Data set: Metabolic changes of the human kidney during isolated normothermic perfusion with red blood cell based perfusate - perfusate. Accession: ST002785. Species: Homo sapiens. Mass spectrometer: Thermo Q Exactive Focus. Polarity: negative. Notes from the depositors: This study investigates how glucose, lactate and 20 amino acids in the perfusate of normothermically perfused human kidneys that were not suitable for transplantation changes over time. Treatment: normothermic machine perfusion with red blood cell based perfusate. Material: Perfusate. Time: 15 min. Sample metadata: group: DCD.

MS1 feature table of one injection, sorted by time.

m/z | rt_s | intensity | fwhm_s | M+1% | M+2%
181.008 | 506 | 6.6e4 | 5 | - | -
472.142 | 506 | 4.4e4 | 7 | - | -
141.067 | 506 | 2.1e5 | 10 | - | -
365.120 | 506 | 1.5e5 | 9 | - | -
267.060 | 506 | 5.9e4 | 9 | - | -
476.143 | 506 | 3.4e4 | 28 | - | -
160.892 | 506 | 3.3e4 | 78 | - | -
125.900 | 506 | 4.5e4 | 5 | - | -
375.058 | 507 | 5.8e4 | 34 | - | -
144.066 | 508 | 7.1e4 | 27 | - | -
475.110 | 509 | 4.3e4 | 18 | - | -
119.070 | 510 | 3.1e4 | 6 | - | -
125.900 | 511 | 5.0e4 | 16 | - | -
181.009 | 511 | 3.1e4 | 6 | - | -
181.137 | 512 | 4.4e4 | 9 | - | -
223.061 | 514 | 1.8e5 | 14 | - | -
397.133 | 514 | 3.2e4 | 19 | - | -
191.031 | 514 | 5.1e4 | 10 | - | -
156.894 | 514 | 3.3e4 | 59 | - | -
384.970 | 514 | 3.2e4 | 18 | - | -
173.045 | 516 | 4.9e4 | 15 | - | -
411.109 | 516 | 4.8e4 | 14 | - | -
305.100 | 516 | 4.9e4 | 32 | - | -
131.090 | 516 | 2.5e5 | 26 | - | -
348.040 | 518 | 5.1e4 | 32 | - | -
119.070 | 518 | 3.1e4 | 3 | - | -
187.072 | 519 | 1.5e5 | 17 | - | -
171.077 | 520 | 4.6e4 | 30 | - | -
162.893 | 522 | 4.5e4 | 76 | - | -
180.957 | 523 | 4.1e4 | 104 | - | -
119.070 | 523 | 3.1e4 | 5 | - | -
140.986 | 523 | 8.8e4 | 42 | - | -
207.038 | 523 | 3.3e4 | 8 | - | -
284.982 | 524 | 8.3e4 | 11 | 14 | -
125.900 | 524 | 4.4e4 | 4 | - | -
248.052 | 524 | 3.9e4 | 9 | - | -
270.034 | 524 | 5.4e4 | 8 | - | -
488.159 | 527 | 4.3e4 | 23 | - | -
186.017 | 527 | 3.4e4 | 24 | - | -
264.092 | 528 | 3.5e4 | 6 | - | -
201.113 | 530 | 6.2e4 | 17 | - | -
240.871 | 530 | 3.5e4 | 61 | - | -
230.017 | 530 | 3.1e4 | 33 | - | -
138.987 | 531 | 3.3e4 | 57 | - | -
399.129 | 531 | 3.4e4 | 11 | - | -
125.900 | 532 | 4.9e4 | 8 | - | -
287.081 | 535 | 8.6e4 | 36 | - | -
125.900 | 536 | 4.0e4 | 4 | - | -
310.114 | 538 | 1.9e5 | 12 | - | -
125.900 | 538 | 3.9e4 | 13 | - | -
415.121 | 538 | 3.8e4 | 9 | - | -
308.098 | 538 | 1.2e5 | 12 | 12 | -
227.960 | 538 | 9.6e4 | 12 | - | -
191.031 | 539 | 5.5e4 | 12 | - | -
119.000 | 539 | 3.6e4 | 23 | - | -
254.981 | 541 | 5.9e4 | 11 | - | -
213.012 | 541 | 3.6e4 | 14 | - | -
140.986 | 544 | 8.9e4 | 8 | - | -
148.044 | 545 | 2.6e5 | 22 | - | -
154.965 | 545 | 2.1e5 | 13 | - | -
214.022 | 545 | 4.0e4 | 65 | - | -
339.093 | 546 | 1.0e5 | 25 | 18 | -
434.115 | 546 | 3.6e4 | 18 | - | -
125.900 | 547 | 3.6e4 | 11 | - | -
140.986 | 547 | 8.8e4 | 2 | - | -
243.135 | 547 | 5.9e4 | 46 | - | -
431.140 | 547 | 3.9e4 | 20 | - | -
306.130 | 548 | 4.0e4 | 35 | - | -
140.986 | 549 | 8.5e4 | 2 | - | -
217.878 | 549 | 3.3e4 | 16 | - | -
119.069 | 550 | 3.9e4 | 2 | - | -
287.081 | 550 | 8.3e4 | 26 | - | -
243.899 | 550 | 4.7e4 | 18 | - | -
96.986 | 551 | 5.8e4 | 77 | - | -
119.070 | 551 | 3.5e4 | 2 | - | -
375.069 | 552 | 3.6e4 | 22 | - | -
140.986 | 552 | 9.1e4 | 3 | - | -
192.856 | 552 | 3.7e4 | 16 | - | -
190.859 | 554 | 4.9e4 | 18 | - | -
119.069 | 554 | 3.9e4 | 8 | - | -
140.986 | 554 | 9.4e4 | 6 | - | -
119.070 | 554 | 3.4e4 | 3 | - | -
399.114 | 555 | 6.3e4 | 24 | - | -
402.088 | 555 | 1.3e5 | 21 | - | -
119.000 | 556 | 4.0e4 | 22 | - | -
292.115 | 557 | 1.0e5 | 33 | - | -
326.088 | 557 | 4.7e4 | 13 | - | -
833.884 | 558 | 1.1e5 | 36 | - | -
141.067 | 558 | 4.8e4 | 14 | - | -
114.020 | 559 | 3.7e4 | 108 | - | -
270.034 | 563 | 4.6e4 | 16 | - | -
328.124 | 563 | 3.2e4 | 45 | - | -
140.986 | 566 | 9.3e4 | 11 | - | -
119.069 | 566 | 4.2e4 | 10 | - | -
209.041 | 569 | 4.2e4 | 35 | - | -
218.103 | 569 | 3.2e4 | 58 | - | -
198.074 | 569 | 3.5e4 | 16 | - | -
140.986 | 571 | 9.5e4 | 6 | - | -
411.093 | 571 | 5.5e4 | 13 | - | -
206.010 | 571 | 3.7e4 | 12 | - | -
229.119 | 572 | 2.2e5 | 46 | - | -
306.086 | 572 | 4.9e4 | 39 | - | -
332.084 | 573 | 2.4e5 | 99 | - | -
208.985 | 573 | 2.6e5 | 14 | - | -
119.001 | 574 | 3.9e4 | 7 | - | -
180.078 | 574 | 3.2e4 | 53 | - | -
119.070 | 575 | 4.1e4 | 3 | - | -
98.967 | 576 | 6.0e4 | 136 | - | -
91.003 | 576 | 4.7e4 | 50 | - | -
187.097 | 577 | 2.8e5 | 11 | - | -
196.059 | 582 | 3.4e4 | 12 | - | -
153.992 | 584 | 4.4e4 | 325 | - | -
157.976 | 584 | 4.2e4 | 107 | - | -
176.983 | 585 | 7.1e4 | 100 | - | -
135.030 | 588 | 1.6e5 | 9 | - | -
220.971 | 588 | 5.6e4 | 76 | - | -
173.957 | 588 | 3.7e4 | 50 | - | -
346.992 | 589 | 2.1e5 | 16 | 12 | -
119.000 | 589 | 4.3e4 | 7 | - | -
158.989 | 591 | 3.8e4 | 59 | - | -
135.030 | 591 | 2.1e5 | 3 | - | -
154.947 | 591 | 5.1e4 | 47 | - | -
213.013 | 591 | 4.8e4 | 33 | - | -
143.991 | 591 | 4.8e4 | 33 | - | -
143.021 | 592 | 1.1e5 | 88 | - | -
101.981 | 592 | 4.8e4 | 33 | - | -
231.023 | 592 | 2.5e5 | 28 | 7 | -
232.979 | 592 | 7.0e4 | 85 | - | -
144.975 | 592 | 3.5e4 | 35 | - | -
119.947 | 592 | 3.3e4 | 43 | - | -
140.972 | 592 | 3.3e4 | 7 | - | -
160.061 | 593 | 6.9e4 | 87 | - | -
119.070 | 594 | 4.0e4 | 13 | - | -
450.085 | 595 | 5.8e4 | 35 | - | -
119.001 | 595 | 3.8e4 | 2 | - | -
428.103 | 595 | 1.4e5 | 103 | - | -
135.030 | 597 | 2.9e5 | 6 | - | -
223.020 | 597 | 1.5e5 | 37 | - | -
224.096 | 598 | 6.6e4 | 139 | - | -
189.997 | 598 | 6.2e4 | 20 | - | -
149.045 | 601 | 1.1e5 | 25 | - | -
235.973 | 601 | 2.4e5 | 59 | - | -
102.056 | 602 | 4.4e4 | 15 | - | -
119.000 | 602 | 4.7e4 | 14 | - | -
140.972 | 602 | 3.2e4 | 16 | - | -
187.072 | 602 | 1.1e5 | 34 | - | -
159.077 | 602 | 6.2e4 | 4 | - | -
222.134 | 603 | 1.2e5 | 14 | - | -
201.025 | 603 | 8.9e4 | 54 | - | -
217.003 | 605 | 1.4e5 | 55 | - | -
116.035 | 606 | 5.8e4 | 78 | - | -
326.109 | 606 | 3.4e4 | 17 | - | -
217.030 | 607 | 1.1e5 | 21 | - | -
236.971 | 607 | 1.5e5 | 72 | - | -
145.098 | 608 | 1.3e5 | 147 | - | -
158.046 | 608 | 1.2e5 | 68 | - | -
225.061 | 608 | 3.8e4 | 22 | - | -
243.055 | 609 | 4.1e4 | 18 | - | -
278.981 | 609 | 4.7e4 | 13 | - | -
122.033 | 610 | 3.4e4 | 4 | - | -
171.066 | 612 | 1.7e5 | 34 | 11 | -
119.069 | 612 | 4.8e4 | 9 | - | -
119.071 | 616 | 3.5e4 | 6 | - | -
119.000 | 618 | 4.8e4 | 15 | - | -
154.965 | 619 | 2.2e5 | 14 | - | -
264.087 | 619 | 7.0e4 | 13 | - | -
267.110 | 621 | 4.0e4 | 32 | - | -
119.001 | 621 | 4.1e4 | 4 | - | -
181.009 | 622 | 7.8e4 | 73 | - | -
123.989 | 622 | 7.2e4 | 133 | - | -
130.051 | 622 | 5.7e4 | 18 | - | -
144.030 | 623 | 4.8e4 | 58 | - | -
201.113 | 623 | 4.0e4 | 22 | - | -
89.044 | 624 | 4.8e4 | 13 | - | -
375.126 | 625 | 3.8e4 | 11 | - | -
135.030 | 625 | 3.0e5 | 4 | - | -
364.019 | 625 | 4.8e4 | 10 | - | -
187.965 | 625 | 4.0e4 | 12 | - | -
170.043 | 626 | 6.1e4 | 13 | - | -
115.921 | 626 | 1.3e5 | 14 | - | -
370.077 | 627 | 1.3e5 | 13 | - | -
370.060 | 628 | 8.2e4 | 56 | - | -
122.033 | 628 | 4.0e4 | 13 | - | -
119.070 | 628 | 4.5e4 | 3 | - | -
203.028 | 629 | 7.0e4 | 15 | - | -
304.078 | 629 | 5.9e4 | 122 | - | -
135.030 | 629 | 2.8e5 | 2 | - | -
308.060 | 629 | 5.5e4 | 54 | - | -
392.042 | 629 | 3.1e4 | 60 | - | -
368.081 | 629 | 1.7e5 | 119 | - | -
615.174 | 629 | 4.3e4 | 45 | - | -
308.098 | 629 | 4.1e4 | 20 | - | -
224.023 | 630 | 3.7e4 | 13 | - | -
119.000 | 632 | 4.4e4 | 5 | - | -
100.985 | 632 | 4.1e4 | 36 | - | -
119.070 | 634 | 4.5e4 | 6 | - | -
96.986 | 634 | 3.9e4 | 6 | - | -
231.087 | 634 | 3.2e4 | 27 | - | -
215.039 | 635 | 4.4e4 | 10 | - | -
152.044 | 635 | 3.7e4 | 10 | - | -
208.934 | 635 | 3.1e4 | 30 | - | -
417.148 | 635 | 5.0e4 | 12 | - | -
130.062 | 636 | 2.6e5 | 11 | - | -
143.915 | 637 | 4.6e4 | 47 | - | -
122.033 | 637 | 4.8e4 | 12 | - | -
217.108 | 638 | 4.0e4 | 27 | - | -
151.026 | 638 | 1.6e5 | 129 | - | -
96.986 | 638 | 4.1e4 | 4 | - | -
143.035 | 640 | 7.0e4 | 24 | - | -
119.069 | 640 | 4.3e4 | 4 | - | -
152.986 | 641 | 4.5e4 | 16 | - | -
196.902 | 642 | 4.9e4 | 38 | - | -
98.972 | 642 | 6.8e4 | 35 | - | -
173.072 | 642 | 5.5e4 | 229 | - | -
188.101 | 642 | 4.4e4 | 12 | - | -
382.107 | 643 | 9.8e4 | 11 | 21 | -
338.118 | 643 | 2.4e5 | 11 | - | -
555.154 | 643 | 8.5e4 | 47 | - | -
230.039 | 644 | 1.3e5 | 8 | - | -
319.026 | 644 | 6.5e4 | 7 | - | -
313.112 | 644 | 6.1e4 | 7 | - | -
201.077 | 644 | 3.6e4 | 21 | - | -
157.050 | 645 | 1.4e5 | 110 | - | -
331.063 | 645 | 9.2e4 | 7 | - | -
122.032 | 645 | 4.5e4 | 2 | - | -
341.109 | 645 | 3.5e4 | 22 | - | -
215.092 | 645 | 3.3e4 | 27 | - | -
167.043 | 645 | 8.6e4 | 12 | - | -
173.045 | 645 | 7.2e4 | 22 | - | -
142.979 | 645 | 6.3e4 | 34 | - | -
237.949 | 645 | 4.5e4 | 26 | - | -
250.104 | 645 | 3.7e4 | 9 | - | -
132.923 | 646 | 3.6e4 | 7 | - | -
235.953 | 647 | 1.4e5 | 34 | - | -
208.057 | 647 | 8.8e4 | 6 | - | -
186.077 | 647 | 8.7e4 | 64 | - | -
404.104 | 647 | 8.7e4 | 11 | - | -
189.077 | 647 | 7.7e4 | 12 | - | -
263.113 | 647 | 6.1e4 | 9 | - | -
159.030 | 647 | 6.0e4 | 15 | - | -
187.025 | 647 | 5.8e4 | 21 | - | -
233.103 | 647 | 4.3e4 | 14 | - | -
248.989 | 647 | 4.0e4 | 5 | - | -
219.087 | 647 | 4.0e4 | 8 | - | -
183.004 | 647 | 3.9e4 | 20 | - | -
203.092 | 647 | 3.7e4 | 19 | - | -
233.049 | 647 | 3.5e4 | 10 | - | -
173.093 | 647 | 3.5e4 | 36 | - | -
291.131 | 647 | 3.4e4 | 6 | - | -
249.986 | 647 | 3.3e4 | 47 | - | -
74.025 | 647 | 2.6e5 | 13 | - | -
203.056 | 647 | 1.2e5 | 13 | - | -
191.056 | 647 | 1.0e5 | 14 | - | -
244.987 | 647 | 8.6e4 | 6 | - | -
138.019 | 647 | 6.7e4 | 27 | - | -
200.997 | 647 | 6.1e4 | 6 | - | -
292.115 | 647 | 5.4e4 | 8 | - | -
190.018 | 647 | 4.7e4 | 10 | - | -
202.945 | 647 | 4.4e4 | 23 | - | -
172.967 | 647 | 4.0e4 | 11 | - | -
217.071 | 647 | 3.6e4 | 14 | - | -
139.016 | 647 | 2.0e5 | 18 | - | -
195.906 | 647 | 1.7e5 | 48 | - | -
175.024 | 647 | 1.5e5 | 9 | - | -
284.919 | 647 | 8.3e4 | 9 | - | -
119.000 | 647 | 4.8e4 | 4 | - | -
355.088 | 647 | 4.6e4 | 13 | - | -
182.986 | 647 | 3.2e4 | 4 | - | -
202.072 | 648 | 1.6e5 | 10 | - | -
432.147 | 648 | 1.4e5 | 12 | 22 | -
247.039 | 648 | 8.8e4 | 5 | - | -
202.012 | 648 | 6.7e4 | 3 | - | -
218.067 | 648 | 5.6e4 | 7 | - | -
204.051 | 648 | 4.3e4 | 6 | - | -
184.061 | 648 | 4.1e4 | 9 | - | -
339.121 | 648 | 4.0e4 | 11 | - | -
240.000 | 648 | 3.9e4 | 6 | - | -
96.986 | 648 | 3.7e4 | 12 | - | -
258.062 | 648 | 3.4e4 | 10 | - | -
157.986 | 648 | 3.4e4 | 4 | - | -
135.030 | 648 | 2.5e5 | 20 | - | -
189.040 | 648 | 8.3e4 | 13 | - | -
161.009 | 648 | 6.1e4 | 9 | - | -
401.129 | 648 | 5.9e4 | 16 | - | -
192.911 | 648 | 5.8e4 | 47 | - | -
202.035 | 648 | 4.6e4 | 7 | - | -
525.154 | 648 | 3.3e4 | 6 | - | -
265.067 | 648 | 3.1e4 | 4 | - | -
461.077 | 648 | 2.3e5 | 5 | 19 | -
205.035 | 648 | 1.8e5 | 7 | 7 | -
238.942 | 648 | 1.4e5 | 6 | - | -
160.025 | 648 | 7.9e4 | 5 | - | -
299.024 | 648 | 4.2e4 | 5 | - | -
259.057 | 648 | 4.1e4 | 8 | - | -
138.970 | 649 | 1.6e5 | 7 | - | -
315.041 | 649 | 1.6e5 | 21 | - | -
182.997 | 649 | 1.3e5 | 18 | - | -
227.065 | 649 | 9.1e4 | 13 | - | -
168.981 | 649 | 7.6e4 | 48 | - | -
195.915 | 649 | 4.0e4 | 5 | - | -
389.038 | 649 | 3.4e4 | 5 | - | -
420.099 | 649 | 3.3e4 | 4 | - | -
145.077 | 649 | 4.0e4 | 19 | - | -
131.046 | 650 | 2.1e5 | 17 | - | -
453.101 | 650 | 1.0e5 | 6 | - | -
551.091 | 650 | 8.7e4 | 6 | 30 | -
460.080 | 650 | 5.7e4 | 6 | - | -
207.014 | 650 | 5.4e4 | 5 | - | -
125.900 | 650 | 3.2e4 | 7 | - | -
272.893 | 651 | 5.1e4 | 4 | - | -
481.083 | 651 | 3.5e4 | 7 | - | -
531.011 | 651 | 6.0e4 | 7 | - | -
497.128 | 651 | 4.9e4 | 4 | - | -
119.001 | 652 | 4.3e4 | 3 | - | -
119.071 | 652 | 4.0e4 | 3 | - | -
561.147 | 652 | 1.3e5 | 8 | - | -
385.095 | 652 | 8.1e4 | 20 | - | -
146.059 | 652 | 5.3e4 | 15 | - | -
560.151 | 652 | 3.5e4 | 10 | - | -
96.986 | 652 | 3.3e4 | 4 | - | -
119.000 | 653 | 5.3e4 | 5 | - | -
725.203 | 653 | 5.2e4 | 12 | - | -
356.924 | 653 | 4.0e4 | 3 | - | -
440.109 | 653 | 3.6e4 | 18 | - | -
112.937 | 654 | 2.2e5 | 14 | - | -
471.048 | 654 | 1.8e5 | 11 | 20 | -
405.101 | 654 | 1.6e5 | 14 | - | -
722.202 | 654 | 1.4e5 | 12 | - | -
220.119 | 654 | 6.8e4 | 10 | - | -
357.994 | 654 | 5.5e4 | 11 | - | -
455.120 | 654 | 3.4e4 | 9 | - | -
384.098 | 654 | 3.2e4 | 7 | - | -
357.282 | 655 | 4.4e4 | 5 | - | -
459.032 | 655 | 3.4e4 | 14 | - | -
122.032 | 655 | 3.2e4 | 3 | - | -
646.187 | 655 | 3.1e4 | 18 | - | -
119.069 | 655 | 5.3e4 | 9 | - | -
96.960 | 655 | 7.7e4 | 2 | - | -
724.201 | 656 | 1.8e5 | 12 | - | -
711.105 | 656 | 3.3e4 | 6 | - | -
173.072 | 656 | 4.8e4 | 6 | - | -
119.001 | 656 | 4.0e4 | 4 | - | -
158.009 | 657 | 4.1e4 | 15 | - | -
159.077 | 657 | 1.5e5 | 17 | - | -
644.188 | 657 | 2.6e5 | 17 | - | -
369.982 | 657 | 1.9e5 | 13 | - | -
173.081 | 657 | 1.8e5 | 18 | 12 | -
123.027 | 657 | 6.5e4 | 91 | - | -
187.061 | 657 | 5.1e4 | 14 | - | -
439.106 | 658 | 1.9e5 | 17 | - | -
696.009 | 658 | 1.5e5 | 9 | - | -
379.085 | 658 | 8.3e4 | 18 | - | -
122.032 | 658 | 3.4e4 | 5 | - | -
493.072 | 658 | 3.1e4 | 6 | - | -
706.110 | 658 | 3.0e5 | 10 | 46 | 15
697.007 | 658 | 1.4e5 | 10 | 56 | 27
458.031 | 658 | 1.2e5 | 14 | - | -
533.067 | 658 | 3.8e4 | 13 | - | -
258.005 | 658 | 3.7e4 | 8 | - | -
635.086 | 658 | 1.5e5 | 13 | 60 | 20
370.979 | 659 | 6.1e4 | 11 | - | -
96.986 | 659 | 3.7e4 | 6 | - | -
132.030 | 659 | 2.9e5 | 14 | - | -
705.111 | 660 | 2.4e5 | 10 | - | -
317.039 | 660 | 9.1e4 | 7 | - | -
360.110 | 660 | 9.0e4 | 19 | - | -
645.190 | 660 | 7.2e4 | 19 | - | -
695.011 | 660 | 6.9e4 | 9 | - | -
357.284 | 660 | 4.4e4 | 5 | - | -
302.005 | 660 | 3.8e4 | 12 | - | -
125.900 | 660 | 3.1e4 | 19 | - | -
457.076 | 660 | 1.1e5 | 6 | - | -
175.994 | 661 | 4.5e4 | 12 | - | -
293.018 | 661 | 3.6e4 | 7 | - | -
173.499 | 661 | 2.3e5 | 11 | - | -
174.994 | 661 | 1.4e5 | 11 | - | -
344.005 | 661 | 1.0e5 | 12 | - | -
433.132 | 661 | 7.1e4 | 8 | - | -
159.095 | 661 | 6.4e4 | 7 | - | -
533.009 | 661 | 6.3e4 | 24 | - | -
494.055 | 661 | 4.1e4 | 5 | 38 | -
138.074 | 661 | 4.1e4 | 7 | - | -
368.984 | 662 | 1.6e5 | 13 | - | -
139.080 | 662 | 8.4e4 | 15 | - | -
196.885 | 662 | 6.8e4 | 5 | - | -
282.961 | 662 | 5.4e4 | 5 | - | -
75.009 | 662 | 3.3e4 | 17 | - | -
168.027 | 662 | 3.2e4 | 7 | - | -
174.937 | 662 | 1.7e5 | 11 | - | -
156.087 | 662 | 1.5e5 | 7 | - | -
174.497 | 662 | 1.1e5 | 12 | - | -
194.927 | 662 | 9.4e4 | 4 | - | -
505.101 | 662 | 4.6e4 | 6 | 40 | 46
239.094 | 662 | 3.5e4 | 10 | - | -
155.078 | 662 | 1.4e5 | 8 | - | -
274.824 | 662 | 9.0e4 | 10 | - | -
112.098 | 662 | 7.0e4 | 7 | - | -
173.999 | 662 | 4.7e4 | 10 | - | -
96.957 | 662 | 4.4e4 | 5 | - | -
356.925 | 662 | 3.6e4 | 8 | - | -
